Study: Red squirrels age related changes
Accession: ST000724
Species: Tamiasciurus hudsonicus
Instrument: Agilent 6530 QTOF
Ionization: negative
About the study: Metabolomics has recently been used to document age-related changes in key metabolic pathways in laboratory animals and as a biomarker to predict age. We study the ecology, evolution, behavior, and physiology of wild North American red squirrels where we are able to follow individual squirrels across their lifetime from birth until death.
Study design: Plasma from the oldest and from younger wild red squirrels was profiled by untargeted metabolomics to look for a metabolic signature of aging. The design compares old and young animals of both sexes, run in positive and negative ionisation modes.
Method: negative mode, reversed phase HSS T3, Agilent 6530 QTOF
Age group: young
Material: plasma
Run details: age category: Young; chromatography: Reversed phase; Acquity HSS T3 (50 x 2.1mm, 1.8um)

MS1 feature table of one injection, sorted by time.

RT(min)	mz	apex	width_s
1.54	256.954	1.2e3	6
1.54	265.044	1.9e3	10
1.54	207.083	1.8e3	3
1.54	269.080	1.8e3	18
1.54	324.102	1.3e3	14
1.57	257.956	3.1e3	14
1.58	140.985	1.3e3	10
1.58	307.056	1.2e3	6
1.59	361.105	1.6e3	10
1.59	276.018	1.2e3	8
1.59	61.989	1.2e3	9
1.60	147.065	4.7e3	14
1.60	165.037	2.7e3	12
1.60	351.079	2.1e3	10
1.60	260.045	1.6e3	8
1.60	242.100	1.5e3	9
1.61	133.049	1.7e3	7
1.61	351.147	1.6e3	4
1.61	310.150	1.2e3	7
1.62	188.047	3.6e3	10
1.62	462.240	3.1e3	4
1.62	547.329	2.6e3	8
1.62	283.162	2.5e3	9
1.62	226.074	2.0e3	9
1.62	266.058	1.9e3	7
1.62	265.988	1.9e3	9
1.62	197.037	1.9e3	3
1.63	377.151	1.5e3	5
1.63	576.283	1.4e3	8
1.63	151.014	1.2e3	5
1.63	172.057	1.1e3	6
1.64	263.044	7.0e3	19
1.64	265.043	2.7e3	4
1.64	174.077	1.7e3	11
1.64	145.053	1.5e3	9
1.69	208.975	1.2e3	8
1.70	187.027	3.2e3	9
1.70	227.067	1.3e3	6
1.72	197.050	4.2e3	5
1.72	265.041	2.3e3	6
1.73	128.054	3.9e3	10
1.73	273.072	2.0e3	11
1.74	227.904	1.5e3	6
1.76	327.031	1.2e3	11
1.79	229.069	1.8e3	5
1.79	217.036	1.2e3	8
1.80	304.059	5.9e3	10
1.80	371.123	3.5e3	9
1.80	370.137	2.5e3	6
1.80	221.072	1.2e3	9
1.81	393.102	2.6e3	9
1.81	427.139	1.2e3	4
1.82	312.095	5.0e3	9
1.82	219.077	2.4e3	10
1.84	285.916	3.7e3	10
1.86	325.032	7.3e3	8
1.86	379.086	2.0e3	8
1.86	203.056	1.2e3	8
1.87	550.166	1.7e3	4
1.87	318.061	1.7e3	7
1.87	397.032	1.4e3	5
1.88	282.084	6.1e3	6
1.88	557.136	6.0e3	4
1.88	365.041	4.6e3	8
1.88	428.125	4.4e3	6
1.88	387.022	3.3e3	8
1.88	357.101	2.1e3	8
1.88	403.047	2.1e3	8
1.88	615.095	1.9e3	5
1.88	593.111	1.8e3	4
1.89	129.019	2.4e3	14
1.89	450.106	2.3e3	5
1.90	197.055	3.2e3	5
1.90	197.807	1.5e3	15
1.92	257.819	3.3e3	38
1.92	218.003	3.2e3	4
1.92	320.885	1.9e3	7
1.92	322.884	1.8e3	7
1.92	219.997	1.2e3	10
1.92	225.060	1.2e3	18
1.93	228.032	5.3e3	9
1.93	255.822	3.4e3	38
1.93	287.913	2.6e3	10
1.93	196.020	2.2e3	9
1.93	279.990	1.3e3	4
1.93	272.057	1.2e3	5
1.94	259.816	1.3e3	39
1.98	213.889	1.2e3	32
1.99	215.034	1.8e3	27
1.99	102.956	1.3e3	35
2.00	225.059	1.4e3	31
2.01	207.050	1.2e3	14
2.04	210.075	1.3e3	4
2.05	207.836	1.8e3	34
2.09	157.012	2.2e3	27
2.10	142.050	2.3e3	10
2.12	131.035	2.4e3	10
2.12	203.055	1.8e3	7
2.14	145.051	6.7e3	7
2.14	213.038	1.3e3	5
2.15	205.839	2.1e3	33
2.15	87.009	1.2e3	13
2.18	164.941	1.7e3	8
2.19	147.066	4.0e3	9
2.24	207.076	5.1e3	8
2.24	190.051	2.2e3	8
2.24	275.064	1.7e3	8
2.24	242.942	1.2e3	19
2.28	167.047	5.7e3	11
2.29	117.055	3.5e3	9
2.30	164.937	1.6e3	13
2.33	183.027	5.2e3	12
2.35	253.068	1.3e3	5
2.36	283.068	5.1e3	6
2.38	172.998	2.5e3	11
2.42	129.019	4.6e3	5
2.48	197.025	1.2e3	10
2.49	275.055	2.7e3	3
2.49	277.057	1.4e3	3
2.49	175.060	1.4e3	8
2.49	207.047	1.4e3	10
2.50	215.033	4.5e3	9
2.51	289.944	5.5e3	8
2.51	300.045	2.6e3	9
2.51	290.010	1.5e3	3
2.51	276.082	1.5e3	4
2.52	294.034	3.0e3	9
2.53	295.051	3.2e3	6
2.53	217.032	1.7e3	9
2.53	422.156	1.4e3	5
2.53	216.982	1.3e3	9
2.53	303.080	1.2e3	6
2.54	290.014	1.9e3	7
2.54	257.078	1.5e3	7
2.54	245.114	2.6e3	8
2.54	310.001	1.4e3	10
2.55	224.028	2.7e3	8
2.55	429.075	1.6e3	7
2.55	109.029	1.2e3	6
2.56	260.059	4.0e3	8
2.56	445.120	2.8e3	7
2.56	344.135	1.8e3	7
2.56	324.914	1.3e3	7
2.56	276.085	1.3e3	4
2.57	564.193	6.8e3	6
2.57	712.219	3.3e3	6
2.57	419.116	2.9e3	7
2.57	419.046	2.7e3	7
2.57	583.117	1.9e3	6
2.57	200.048	1.9e3	8
2.57	413.103	1.8e3	7
2.57	329.149	1.2e3	6
2.58	237.065	2.6e3	8
2.58	147.049	2.3e3	6
2.58	284.012	1.7e3	8
2.59	185.043	1.3e3	8
2.59	131.034	5.5e3	5
2.59	59.014	1.5e3	7
2.64	120.996	1.7e3	12
2.70	190.928	1.5e3	19
2.71	164.935	1.5e3	23
2.73	207.930	1.2e3	22
2.80	242.943	1.2e3	22
2.80	171.066	1.4e3	5
2.81	179.049	1.7e3	7
2.82	257.819	2.5e3	57
2.83	241.081	1.4e3	8
2.84	277.060	4.0e3	6
2.85	287.089	3.3e3	8
2.85	179.055	1.5e3	51
2.88	223.028	3.2e3	11
2.90	291.016	2.8e3	10
2.90	259.004	1.7e3	6
2.90	73.030	1.6e3	10
2.90	255.822	2.6e3	57
2.90	280.987	1.9e3	6
2.90	207.050	1.4e3	59
3.00	205.839	2.1e3	58
3.01	161.081	5.4e3	7
3.06	205.075	1.3e3	5
3.07	185.043	2.9e3	12
3.07	59.015	1.6e3	6
3.07	175.012	1.6e3	13
3.08	207.932	1.2e3	7
3.10	190.928	1.7e3	40
3.10	161.048	1.5e3	3
3.14	172.990	1.2e3	7
3.15	178.977	2.0e3	62
3.24	164.932	1.6e3	35
3.25	180.973	1.5e3	60
3.25	207.836	2.0e3	58
3.25	161.046	1.8e3	81
3.28	117.055	2.7e3	5
3.37	276.063	2.2e3	8
3.38	254.080	3.5e3	8
3.39	286.091	3.7e3	8
3.44	176.038	1.8e3	10
3.45	102.956	1.4e3	60
3.49	174.956	5.4e3	61
3.52	217.022	1.2e3	7
